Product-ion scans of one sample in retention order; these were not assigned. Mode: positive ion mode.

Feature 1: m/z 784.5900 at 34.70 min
|Mass|Abund|
|:-:|:-:|
|184.0314|100.0|
|185.0297|3.5|
|207.9462|2.1|
|341.3447|2.0|
|464.3691|5.0|
|482.3990|7.5|
|577.5748|2.6|
|599.5269|11.7|
|625.6448|2.1|
|630.6662|2.3|
|643.5775|34.3|
|697.6478|3.1|
|723.5730|6.1|
|725.5658|11.1|
|741.5193|4.9|
|766.6155|30.4|
|767.5497|3.9|

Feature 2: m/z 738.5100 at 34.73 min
|Mass|Abund|
|:-:|:-:|
|93.0698|2.7|
|95.0856|4.9|
|97.1010|2.1|
|105.0698|2.3|
|109.1012|2.4|
|119.0854|4.4|
|121.1011|4.9|
|123.1167|2.4|
|131.0853|2.3|
|133.1011|3.6|
|135.1166|4.3|
|184.0731|100.0|
|203.1792|5.3|
|237.2210|4.3|
|311.2576|36.4|
|330.2783|2.5|
|597.4872|28.9|

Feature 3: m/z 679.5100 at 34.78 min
|Mass|Abund|
|:-:|:-:|
|184.0369|100.0|
|185.0319|19.8|
|393.3414|2.3|
|567.3210|15.1|
|595.4333|11.0|
|605.3998|9.7|
|607.4604|6.1|
|623.4188|98.1|
|661.4646|85.5|
|662.4443|7.8|

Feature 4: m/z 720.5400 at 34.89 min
|Mass|Abund|
|:-:|:-:|
|184.0053|100.0|
|184.9944|21.9|
|186.0017|8.4|
|359.2259|4.4|
|362.2161|15.3|
|596.5279|2.4|
|702.5281|9.0|

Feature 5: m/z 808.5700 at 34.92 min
|Mass|Abund|
|:-:|:-:|
|184.0219|100.0|
|184.9932|19.2|
|186.0028|5.9|
|537.4277|4.3|
|621.5083|5.8|
|623.5519|5.4|
|648.4744|2.1|
|649.4812|10.2|
|650.4752|14.8|
|666.4607|3.5|
|667.5580|4.2|
|678.5980|4.4|
|749.5671|2.1|
|762.6419|2.8|
|790.5850|6.2|

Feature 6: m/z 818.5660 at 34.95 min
|Mass|Abund|
|:-:|:-:|
|183.9958|100.0|
|522.4429|4.9|
|523.3749|8.4|
|524.3492|2.6|
|619.6735|4.7|
|633.6075|68.8|
|634.2719|2.8|
|703.5831|2.1|
|759.4363|11.9|
|800.6002|8.1|
|801.4967|8.4|

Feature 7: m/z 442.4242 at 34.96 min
|Mass|Abund|
|:-:|:-:|
|171.0761|44.2|
|199.1264|6.5|
|270.2332|14.4|
|298.2613|100.0|
|299.2667|7.3|
|316.2267|2.8|
|387.2610|3.2|
|424.3136|4.5|
|425.3534|2.4|
|442.4202|69.3|

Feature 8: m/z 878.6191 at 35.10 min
|Mass|Abund|
|:-:|:-:|
|184.0413|3.6|
|518.5250|3.6|
|536.5333|31.8|
|551.5345|3.4|
|554.5928|3.9|
|577.5460|19.0|
|578.5959|4.7|
|579.5925|20.0|
|605.6468|19.7|
|679.6053|3.5|
|693.6552|4.1|
|695.6127|16.1|
|698.6252|2.6|
|818.5914|2.3|
|819.5197|70.8|
|820.4675|4.1|
|860.6335|100.0|
|861.6448|8.1|

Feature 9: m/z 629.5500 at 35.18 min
|Mass|Abund|
|:-:|:-:|
|163.0968|2.7|
|189.1022|2.6|
|201.2133|2.6|
|203.1458|2.8|
|267.2252|5.5|
|270.2414|2.5|
|271.2148|9.7|
|289.2101|6.0|
|327.2305|2.5|
|341.2993|100.0|
|342.2977|47.5|
|343.2928|23.2|
|345.2676|23.6|
|555.5076|4.2|
|573.4987|3.9|
|611.6525|6.1|
|612.3926|7.6|
|629.5578|21.2|

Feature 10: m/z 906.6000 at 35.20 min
|Mass|Abund|
|:-:|:-:|
|184.0373|36.5|
|283.1667|22.7|
|332.3388|19.2|
|578.4347|20.3|
|605.5964|30.5|
|606.6249|33.1|
|607.6743|31.7|
|624.4878|24.1|
|646.4746|100.0|
|769.5341|20.6|
|787.4164|20.9|
|793.6031|32.7|
|803.9139|21.9|
|808.6746|38.3|
|821.6182|30.2|
|847.6396|91.9|
|888.6619|72.1|
|889.7189|61.5|

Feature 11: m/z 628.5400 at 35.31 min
|Mass|Abund|
|:-:|:-:|
|203.1328|4.1|
|254.2110|3.1|
|269.1828|6.5|
|270.2011|3.9|
|340.2422|2.3|
|341.2852|100.0|
|342.2767|70.5|
|343.2446|2.9|
|610.4785|3.3|
|611.3043|10.2|
|628.5349|2.7|

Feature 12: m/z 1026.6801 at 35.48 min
|Mass|Abund|
|:-:|:-:|
|264.2512|4.9|
|265.2376|2.7|
|466.3014|2.6|
|520.5592|7.6|
|521.5736|16.8|
|522.5569|8.9|
|539.6928|3.1|
|540.5890|10.6|
|684.6100|2.5|
|702.7531|2.8|
|841.7449|5.4|
|846.7750|7.9|
|863.6418|4.1|
|864.7606|10.4|
|1006.7953|2.9|
|1008.7036|100.0|
|1009.7672|3.9|
|1018.0901|7.2|

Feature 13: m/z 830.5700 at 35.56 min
|Mass|Abund|
|:-:|:-:|
|184.0245|100.0|
|184.8707|4.4|
|510.5138|2.1|
|629.5911|2.8|
|630.7162|2.2|
|631.6064|33.1|
|645.5948|24.8|
|646.5311|7.9|
|647.6080|7.0|
|689.6683|2.6|
|769.5887|4.5|
|770.5294|54.0|
|771.5502|42.5|
|772.6404|2.8|
|812.6335|9.5|

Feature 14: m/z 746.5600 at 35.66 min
|Mass|Abund|
|:-:|:-:|
|184.0015|100.0|
|184.9966|21.3|
|186.0024|6.8|
|359.2344|5.8|
|386.2314|7.1|
|388.2571|24.7|
|408.3146|2.2|
|605.5356|6.8|
|728.5081|8.5|

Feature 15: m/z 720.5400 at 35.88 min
|Mass|Abund|
|:-:|:-:|
|184.0092|100.0|
|185.0078|28.2|
|186.0036|11.6|
|238.2163|3.3|
|336.2112|83.4|
|357.2763|2.2|
|359.2309|2.5|
|362.2281|8.5|
|364.2384|4.5|
|385.2525|40.9|
|579.5870|3.1|
|702.5357|19.9|

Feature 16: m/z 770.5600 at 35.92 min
|Mass|Abund|
|:-:|:-:|
|184.0183|100.0|
|185.0200|24.2|
|186.0161|10.6|
|386.2969|2.8|
|627.6342|3.3|
|628.7110|2.1|
|629.5881|19.1|
|646.5278|7.7|
|711.5285|2.4|
|752.5555|5.5|
|753.6116|4.3|

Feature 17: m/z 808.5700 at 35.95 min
|Mass|Abund|
|:-:|:-:|
|184.0276|100.0|
|185.0227|19.4|
|186.0065|5.3|
|537.3611|6.4|
|606.4987|2.1|
|621.4756|9.0|
|649.5438|4.0|
|650.4695|12.6|
|666.4946|6.1|
|762.6097|3.9|

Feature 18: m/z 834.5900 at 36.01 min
|Mass|Abund|
|:-:|:-:|
|184.0506|100.0|
|185.0267|19.3|
|186.0459|6.2|
|563.5214|13.4|
|627.6537|5.3|
|632.5341|4.0|
|647.4913|27.7|
|649.5780|49.2|
|650.5845|4.8|
|675.5291|10.8|
|676.5144|19.5|
|677.4583|3.4|
|692.5063|10.4|
|747.5530|36.8|
|748.5468|6.3|
|775.6854|3.9|
|788.6040|7.5|
|816.6795|9.8|

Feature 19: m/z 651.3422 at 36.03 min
|Mass|Abund|
|:-:|:-:|
|183.1032|2.5|
|184.0145|7.7|
|185.1174|2.5|
|193.0898|4.0|
|277.2515|9.5|
|295.2505|93.7|
|321.9964|44.3|
|341.2954|12.7|
|357.0265|6.3|
|367.2266|3.1|
|403.3416|3.1|
|459.3231|3.3|
|539.3365|6.8|
|594.4538|4.7|
|595.3840|95.6|
|632.7854|5.3|
|633.7097|14.2|
|634.3449|100.0|

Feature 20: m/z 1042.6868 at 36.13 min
|Mass|Abund|
|:-:|:-:|
|538.6302|19.0|
|556.5553|100.0|
|557.3131|4.0|
|718.6261|24.1|
|754.6697|2.1|
|880.7280|26.1|
|1022.7211|8.3|
|1024.7048|7.8|
|1029.8149|4.5|
|1042.6853|6.0|

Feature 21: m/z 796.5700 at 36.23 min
|Mass|Abund|
|:-:|:-:|
|184.0385|100.0|
|185.0209|26.8|
|186.0579|8.0|
|392.3222|3.5|
|405.4102|3.2|
|436.2764|6.2|
|459.2930|4.9|
|509.4568|2.8|
|523.6312|4.1|
|551.5410|2.5|
|583.6069|3.0|
|611.5941|3.0|
|628.6404|3.0|
|655.6399|13.0|
|672.6057|3.0|
|737.6035|3.0|
|778.6359|8.2|
|779.6620|5.0|

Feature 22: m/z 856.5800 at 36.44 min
|Mass|Abund|
|:-:|:-:|
|184.0172|100.0|
|184.8850|4.7|
|657.5748|13.4|
|671.6459|4.3|
|672.5351|3.4|
|673.5432|2.8|
|769.5592|5.8|
|796.5778|16.6|
|797.5605|7.9|
|838.6785|5.7|
|839.6339|2.5|

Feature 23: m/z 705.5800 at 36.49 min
|Mass|Abund|
|:-:|:-:|
|184.0141|100.0|
|184.9960|30.4|
|185.9949|10.7|
|687.6038|17.6|

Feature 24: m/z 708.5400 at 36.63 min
|Mass|Abund|
|:-:|:-:|
|184.0068|100.0|
|184.9942|32.1|
|186.0160|13.2|
|350.2165|14.1|
|359.2409|5.0|
|652.4562|9.5|
|690.5278|3.5|

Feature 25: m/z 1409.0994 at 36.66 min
|Mass|Abund|
|:-:|:-:|
|685.6759|2.9|
|703.6086|65.0|
|704.5939|8.8|
|705.6658|8.1|
|706.5975|78.0|
|717.6154|3.8|
|720.6019|9.2|
|886.8060|2.5|
|887.7065|4.3|
|888.9497|11.5|
|889.6638|100.0|

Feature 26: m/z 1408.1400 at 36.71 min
|Mass|Abund|
|:-:|:-:|
|686.7029|2.7|
|703.6422|62.0|
|704.6216|100.0|
|705.6348|62.7|
|718.7503|4.0|
|719.6121|3.1|
|886.6941|26.9|
|887.6849|62.1|
|888.7117|43.3|

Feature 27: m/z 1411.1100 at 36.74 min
|Mass|Abund|
|:-:|:-:|
|703.6332|40.0|
|704.6167|72.7|
|705.6669|42.3|
|706.5850|51.0|
|707.6030|77.4|
|708.6202|48.5|
|717.6786|2.2|
|718.6210|3.3|
|720.6785|4.0|
|721.6678|12.0|
|722.6107|6.1|
|888.7612|3.7|
|889.6530|37.4|
|890.6672|100.0|
|891.6720|77.8|
|1352.1858|3.2|

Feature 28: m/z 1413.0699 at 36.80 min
|Mass|Abund|
|:-:|:-:|
|704.7447|2.0|
|705.7406|4.3|
|706.5647|98.5|
|707.5566|100.0|
|708.5403|4.4|
|709.5499|2.3|
|720.5513|11.9|
|721.5698|14.3|
|889.6345|5.8|
|890.6350|8.6|
|891.6387|4.5|
|892.6663|4.3|
|1354.0607|6.0|

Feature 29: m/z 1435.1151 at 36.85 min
|Mass|Abund|
|:-:|:-:|
|685.7078|2.0|
|703.6008|60.8|
|704.6530|5.1|
|705.6254|2.2|
|717.6787|3.1|
|730.5438|3.1|
|731.6155|5.3|
|732.5651|79.0|
|746.5726|9.1|
|913.6541|2.3|
|914.6593|6.8|
|915.6501|100.0|
|916.5833|2.2|

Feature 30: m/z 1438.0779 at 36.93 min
|Mass|Abund|
|:-:|:-:|
|703.6934|2.4|
|704.6534|3.6|
|705.8543|4.7|
|706.5826|89.4|
|707.5469|3.2|
|720.6073|12.9|
|731.6270|3.5|
|732.5923|100.0|
|733.6670|6.9|
|734.6121|6.6|
|735.6238|3.7|
|746.6279|13.8|
|889.6677|6.1|
|915.6851|7.6|
|916.6578|4.8|
|917.7003|6.9|
|918.7218|5.7|
|1379.1357|5.6|

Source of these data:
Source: Homo sapiens
Mass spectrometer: LTQ Orbitrap Velos
Preparation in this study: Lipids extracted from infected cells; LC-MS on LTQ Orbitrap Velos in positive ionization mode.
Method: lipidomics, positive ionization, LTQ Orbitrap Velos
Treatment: mock infection
Material: cells
Dose: MOI 5
Time: 0 h post-infection
Strain: 2B4
Dataset: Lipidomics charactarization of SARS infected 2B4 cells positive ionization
